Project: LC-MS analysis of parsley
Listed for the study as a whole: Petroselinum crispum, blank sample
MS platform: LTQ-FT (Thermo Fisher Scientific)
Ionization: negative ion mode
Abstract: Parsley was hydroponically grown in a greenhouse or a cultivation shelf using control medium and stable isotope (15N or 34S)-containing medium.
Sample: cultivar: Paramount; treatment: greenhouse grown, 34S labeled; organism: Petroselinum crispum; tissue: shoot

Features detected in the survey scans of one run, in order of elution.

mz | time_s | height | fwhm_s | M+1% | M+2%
551.272 | 2871 | 2.7e4 | 18 | 32 | -
995.248 | 2873 | 3.5e4 | 16 | 57 | 16
537.162 | 2873 | 1.6e4 | 14 | - | -
371.172 | 2875 | 8.3e4 | 15 | 21 | -
661.271 | 2875 | 2.5e4 | 21 | 36 | -
756.173 | 2875 | 1.8e4 | 13 | 71 | -
505.193 | 2875 | 1.7e4 | 14 | - | -
909.211 | 2875 | 1.7e4 | 12 | 47 | -
415.161 | 2877 | 3.9e4 | 15 | 17 | -
853.372 | 2877 | 3.5e4 | 19 | 48 | -
903.257 | 2877 | 3.4e4 | 13 | 52 | -
417.177 | 2877 | 3.1e4 | 19 | 24 | -
549.183 | 2877 | 2.8e4 | 16 | 23 | -
671.256 | 2877 | 2.7e4 | 15 | 35 | -
831.330 | 2877 | 2.6e4 | 13 | 40 | -
979.311 | 2877 | 1.9e4 | 16 | 47 | -
691.262 | 2877 | 1.8e4 | 15 | 42 | -
591.306 | 2879 | 6.7e4 | 15 | 24 | -
445.208 | 2879 | 4.4e4 | 15 | 27 | -
899.320 | 2879 | 4.3e4 | 8 | 35 | -
669.240 | 2879 | 3.7e4 | 18 | 34 | -
473.167 | 2879 | 2.2e4 | 20 | 24 | -
565.323 | 2879 | 1.9e4 | 18 | - | -
861.377 | 2879 | 1.9e4 | 13 | 47 | -
887.320 | 2879 | 1.7e4 | 15 | 44 | -
679.152 | 2881 | 5.6e4 | 13 | 36 | -
519.209 | 2881 | 3.9e4 | 16 | 26 | -
927.409 | 2881 | 3.3e4 | 22 | 47 | -
635.162 | 2881 | 3.0e4 | 13 | 42 | -
883.382 | 2881 | 2.6e4 | 16 | 53 | -
427.161 | 2881 | 2.0e4 | 20 | 36 | -
939.373 | 2881 | 1.6e4 | 11 | - | -
1065.312 | 2883 | 9.8e4 | 16 | 52 | -
721.126 | 2883 | 9.6e4 | 11 | 31 | 7
559.168 | 2883 | 8.3e4 | 14 | 23 | -
681.371 | 2883 | 4.9e4 | 14 | 28 | -
1095.359 | 2883 | 4.5e4 | 14 | 61 | -
865.195 | 2883 | 4.4e4 | 7 | 76 | -
1190.773 | 2883 | 4.3e4 | 11 | 83 | -
931.217 | 2883 | 2.6e4 | 9 | - | -
1173.334 | 2883 | 2.4e4 | 14 | - | -
736.684 | 2883 | 1.8e4 | 15 | - | -
1121.301 | 2885 | 8.2e4 | 14 | 50 | -
545.131 | 2885 | 4.9e4 | 12 | - | -
1329.298 | 2885 | 3.2e4 | 11 | 58 | -
1123.353 | 2885 | 2.8e4 | 9 | 70 | -
1209.317 | 2885 | 2.7e4 | 9 | - | -
552.542 | 2885 | 2.3e4 | 14 | - | -
687.251 | 2885 | 1.9e4 | 11 | - | -
1067.328 | 2888 | 5.6e4 | 14 | 39 | 19
606.141 | 2888 | 3.4e4 | 16 | 24 | -
581.633 | 2888 | 2.8e4 | 11 | - | -
613.928 | 2888 | 2.7e4 | 20 | - | -
1381.304 | 2888 | 2.6e4 | 16 | - | -
690.668 | 2888 | 2.5e4 | 19 | - | -
480.473 | 2888 | 2.5e4 | 19 | - | -
736.711 | 2888 | 2.4e4 | 19 | - | -
1257.301 | 2888 | 2.1e4 | 9 | - | -
831.220 | 2888 | 1.7e4 | 16 | - | -
121.033 | 2888 | 1.6e4 | 12 | - | -
608.160 | 2891 | 4.6e4 | 53 | - | -
1093.343 | 2891 | 4.5e4 | 12 | 67 | -
605.134 | 2891 | 4.1e4 | 16 | 46 | 20
650.041 | 2891 | 3.1e4 | 19 | - | -
526.227 | 2891 | 3.1e4 | 19 | - | -
581.615 | 2891 | 3.0e4 | 27 | - | -
443.193 | 2891 | 1.9e4 | 34 | - | -
465.198 | 2891 | 1.7e4 | 12 | - | -
719.183 | 2893 | 2.6e4 | 22 | 40 | -
649.105 | 2893 | 2.1e4 | 37 | - | -
581.625 | 2895 | 4.4e4 | 22 | - | -
650.055 | 2895 | 3.9e4 | 24 | - | -
526.238 | 2895 | 3.9e4 | 15 | - | -
480.481 | 2895 | 2.7e4 | 20 | - | -
581.604 | 2899 | 5.7e4 | 13 | - | -
526.214 | 2899 | 5.3e4 | 19 | - | -
613.917 | 2899 | 4.3e4 | 20 | - | -
480.454 | 2899 | 3.6e4 | 15 | - | -
690.654 | 2899 | 3.5e4 | 22 | - | -
736.694 | 2899 | 3.5e4 | 22 | - | -
552.526 | 2899 | 3.2e4 | 14 | - | -
1299.698 | 2899 | 3.1e4 | 13 | - | -
850.030 | 2899 | 2.2e4 | 12 | - | -
480.465 | 2899 | 2.1e4 | 29 | - | -
649.101 | 2899 | 1.7e4 | 17 | - | -
1004.569 | 2899 | 1.6e4 | 14 | - | -
502.293 | 2899 | 1.6e4 | 22 | - | -
605.137 | 2901 | 8.0e4 | 27 | 30 | -
526.221 | 2901 | 3.5e4 | 29 | - | -
974.179 | 2901 | 3.0e4 | 27 | - | -
1302.238 | 2901 | 2.8e4 | 29 | - | -
1105.031 | 2901 | 2.7e4 | 13 | - | -
1302.207 | 2901 | 1.7e4 | 22 | - | -
1299.349 | 2903 | 5.8e4 | 24 | 53 | 30
690.642 | 2903 | 3.0e4 | 18 | - | -
409.276 | 2903 | 1.8e4 | 42 | - | -
1255.304 | 2905 | 4.9e4 | 24 | 57 | -
552.519 | 2905 | 2.6e4 | 41 | - | -
581.592 | 2907 | 4.9e4 | 35 | - | -
1104.990 | 2907 | 2.6e4 | 26 | - | -
